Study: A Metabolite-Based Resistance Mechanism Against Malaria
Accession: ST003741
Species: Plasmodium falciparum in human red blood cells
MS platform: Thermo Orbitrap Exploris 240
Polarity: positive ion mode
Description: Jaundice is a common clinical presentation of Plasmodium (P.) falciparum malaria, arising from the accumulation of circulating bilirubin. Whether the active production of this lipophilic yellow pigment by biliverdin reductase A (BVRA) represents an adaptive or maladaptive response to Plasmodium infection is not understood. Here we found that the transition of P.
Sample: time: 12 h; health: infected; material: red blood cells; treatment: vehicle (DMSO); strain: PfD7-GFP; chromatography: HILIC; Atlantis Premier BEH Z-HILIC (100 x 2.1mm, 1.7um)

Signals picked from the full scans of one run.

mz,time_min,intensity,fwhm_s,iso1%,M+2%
159.9689,0.04,3.7e5,3,-,-
328.9149,0.04,3.1e5,3,-,-
287.8884,0.04,3.0e5,3,-,-
89.5065,0.04,2.2e5,2,-,-
200.9954,0.04,1.5e5,4,-,-
138.9951,0.04,1.4e5,3,-,-
74.0978,0.04,7.0e4,2,-,-
81.0446,0.06,3.5e5,4,-,-
98.5118,0.06,3.4e5,4,-,-
85.0758,0.06,2.9e5,4,-,-
113.0707,0.06,2.1e5,5,-,-
99.0551,0.06,2.0e5,4,-,-
194.1155,0.06,9.6e4,4,-,-
95.0602,0.06,5.8e4,4,-,-
153.0900,0.06,5.7e4,4,-,-
393.3385,0.18,9.6e4,35,31,-
76.0391,0.28,2.8e5,31,-,-
76.0392,0.59,2.6e5,7,-,-
84.0806,0.71,1.8e5,46,-,-
663.4525,0.72,5.5e5,5,53,11
707.4900,0.72,3.2e5,5,43,-
554.1751,0.72,2.9e5,5,43,26
628.1937,0.72,2.3e5,4,47,38
721.5056,0.72,2.1e5,5,48,-
702.2124,0.72,1.6e5,4,54,42
750.4057,0.72,1.5e5,6,50,48
776.2308,0.72,8.8e4,4,71,-
685.4345,0.72,7.0e4,5,-,-
371.1008,0.72,6.4e4,4,-,-
701.4083,0.72,5.8e4,5,-,-
441.1879,0.74,5.1e5,5,21,5
637.4673,0.74,4.3e5,5,56,-
659.4803,0.74,3.8e5,5,64,-
615.4542,0.74,3.3e5,5,71,-
601.4387,0.74,3.3e5,5,57,-
623.4517,0.74,3.2e5,5,67,-
645.4648,0.74,3.0e5,5,63,-
579.4256,0.74,2.9e5,5,54,-
703.5065,0.74,2.8e5,5,93,-
593.4411,0.74,2.5e5,6,72,-
571.4282,0.74,2.4e5,5,61,-
667.4780,0.74,2.4e5,6,73,-
725.5197,0.74,2.2e5,5,70,-
535.3994,0.74,2.1e5,5,42,-
747.5326,0.74,1.9e5,5,68,-
689.4908,0.74,1.8e5,5,73,-
361.2216,0.74,1.7e5,5,-,-
711.5037,0.74,1.7e5,5,80,-
769.5457,0.74,1.6e5,4,68,-
549.4152,0.74,1.5e5,6,71,-
329.1589,0.74,1.3e5,5,-,-
733.5171,0.74,1.1e5,5,73,-
527.4021,0.74,1.1e5,6,78,-
791.5590,0.74,9.5e4,4,68,-
378.2481,0.74,9.2e4,5,-,-
505.3890,0.74,7.1e4,5,62,-
563.0678,0.74,6.4e4,5,82,-
524.4512,0.74,6.2e4,6,-,-
536.3889,0.74,6.1e4,4,-,-
463.1302,0.74,6.0e4,4,-,-
420.2588,0.74,5.7e4,6,-,-
424.3627,0.76,3.3e5,6,22,-
394.3523,0.76,2.9e5,6,21,-
380.3365,0.76,2.8e5,6,20,-
468.3887,0.76,2.7e5,6,25,-
557.4125,0.76,2.5e5,6,59,-
512.4149,0.76,2.4e5,6,28,-
333.2995,0.76,2.3e5,5,23,-
556.4410,0.76,2.2e5,6,27,-
438.3783,0.76,2.0e5,8,28,-
681.4948,0.76,2.0e5,4,124,-
406.2794,0.76,1.7e5,5,-,-
319.2838,0.76,1.5e5,6,-,-
600.4672,0.76,1.5e5,6,43,-
644.4932,0.76,1.3e5,5,44,-
378.3573,0.76,1.3e5,5,-,-
513.3864,0.76,1.2e5,6,83,-
383.2035,0.76,1.1e5,5,-,-
364.3416,0.76,1.1e5,7,-,-
688.5193,0.76,1.1e5,5,39,-
491.3734,0.76,1.0e5,6,-,-
306.2999,0.76,1.0e5,4,-,-
755.5300,0.76,9.8e4,5,59,-
378.2117,0.76,9.5e4,6,-,-
485.3553,0.76,8.8e4,5,50,-
470.3499,0.76,7.9e4,5,-,-
540.4462,0.76,7.6e4,7,-,-
514.3760,0.76,7.3e4,6,61,-
732.5456,0.76,7.2e4,6,-,-
492.3629,0.76,7.1e4,6,-,-
507.3682,0.76,7.0e4,5,68,-
548.3926,0.76,6.6e4,6,83,-
584.4723,0.76,6.5e4,7,-,-
558.4019,0.76,6.3e4,6,-,-
356.2790,0.76,6.0e4,16,-,-
363.3101,0.76,5.8e4,6,-,-
336.3104,0.77,3.6e5,6,16,-
308.2791,0.77,2.3e5,5,-,-
322.2947,0.77,1.2e5,6,-,-
291.2526,0.77,1.1e5,6,-,-
661.1552,0.77,1.1e5,6,43,-
463.3422,0.77,9.8e4,5,50,-
301.1543,0.77,8.6e4,6,-,-
274.1461,0.77,8.2e4,6,-,-
305.2682,0.77,7.7e4,5,-,-
289.2733,0.77,7.5e4,5,-,-
364.1961,0.77,6.5e4,6,-,-
298.2736,0.77,6.0e4,17,-,-
415.2110,0.77,5.6e4,4,-,-
294.2271,0.79,3.5e5,6,15,-
343.1283,0.79,3.3e5,6,19,-
277.2006,0.79,2.8e5,5,-,-
500.3786,0.79,2.5e5,6,30,-
171.1377,0.79,2.1e5,5,-,-
208.0965,0.79,1.8e5,5,-,-
296.2579,0.79,8.9e4,7,-,-
678.1817,0.79,8.6e4,6,-,-
368.2637,0.79,8.3e4,7,-,-
460.2684,0.79,7.0e4,4,-,-
329.1491,0.80,5.1e5,6,17,-
442.3368,0.80,4.4e5,6,26,-
254.1020,0.80,4.0e5,7,-,-
269.1281,0.80,3.8e5,5,18,-
178.0860,0.80,1.6e5,5,-,-
271.1074,0.80,1.5e5,5,-,-
432.2374,0.80,1.4e5,5,-,-
293.1955,0.80,1.4e5,5,-,-
210.1122,0.80,1.4e5,6,-,-
322.2583,0.80,1.3e5,5,-,-
331.1284,0.80,1.2e5,7,-,-
310.2220,0.80,1.1e5,7,-,-
404.2062,0.80,1.0e5,6,-,-
359.1596,0.80,9.8e4,7,-,-
299.1386,0.80,8.6e4,6,-,-
629.1730,0.80,6.9e4,7,-,-
279.1798,0.80,6.5e4,5,-,-
387.1796,0.80,6.2e4,4,-,-
389.1702,0.80,6.0e4,7,-,-
375.1545,0.82,3.4e5,7,21,-
392.2175,0.82,2.0e5,5,-,-
625.1775,0.82,2.0e5,8,43,52
255.1124,0.82,1.7e5,8,-,-
367.2684,0.82,1.6e5,5,-,-
369.1415,0.82,1.3e5,5,-,-
285.1230,0.82,1.2e5,7,-,-
611.2489,0.82,1.1e5,7,43,-
361.1752,0.82,9.9e4,7,38,-
382.2794,0.82,8.3e4,7,-,-
198.1121,0.82,7.8e4,6,-,-
338.2533,0.82,6.1e4,8,-,-
288.2166,0.82,5.7e4,5,-,-
182.1536,0.83,2.3e5,4,-,-
214.1798,0.83,2.0e5,5,-,-
240.0863,0.83,1.9e5,8,-,-
414.3056,0.83,1.1e5,5,-,-
324.2376,0.83,9.4e4,6,-,-
244.1540,0.83,8.1e4,10,-,-
227.1275,0.83,6.9e4,5,-,-
478.1966,0.83,6.3e4,6,-,-
329.1128,0.83,6.1e4,5,-,-
494.2717,0.83,6.0e4,4,-,-
287.1386,0.83,5.9e4,6,-,-
79.0415,0.83,5.7e4,6,-,-
274.1645,0.83,5.7e4,7,-,-
326.2532,0.85,5.2e5,5,15,-
345.1439,0.85,4.9e5,6,19,-
184.0965,0.85,4.3e5,4,-,-
152.0704,0.85,3.1e5,6,-,-
194.0808,0.85,3.0e5,7,-,-
244.1904,0.85,2.7e5,5,-,-
82.0649,0.85,2.5e5,7,-,-
226.1798,0.85,2.3e5,5,-,-
200.1642,0.85,2.0e5,5,-,-
272.1125,0.85,1.9e5,6,-,-
249.1693,0.85,1.8e5,4,-,-
362.1935,0.85,1.5e5,4,-,-
207.1588,0.85,1.3e5,4,-,-
379.1495,0.85,1.3e5,8,-,-
406.2197,0.85,9.9e4,4,-,-
354.2844,0.85,9.8e4,4,-,-
256.2995,0.85,7.5e4,7,-,-
450.2458,0.85,7.3e4,4,-,-
231.1587,0.85,7.2e4,6,-,-
331.2085,0.85,7.2e4,4,-,-
624.1702,0.85,6.5e4,8,-,-
540.2332,0.85,5.8e4,5,-,-
370.2792,0.85,5.7e4,6,-,-
180.0653,0.85,5.6e4,10,-,-
356.2637,0.86,4.1e5,4,-,-
377.1701,0.86,3.1e5,6,20,-
318.1673,0.86,1.3e5,4,-,-
400.2897,0.86,8.5e4,4,-,-
230.1747,0.86,8.2e4,5,-,-
317.1491,0.86,6.9e4,7,-,-
268.2115,0.86,5.9e4,8,-,-
422.2279,0.86,5.8e4,4,-,-
288.1802,0.86,5.6e4,8,-,-
224.0914,0.88,4.6e5,5,-,-
196.0965,0.88,3.8e5,6,-,-
273.1668,0.88,2.7e5,4,-,-
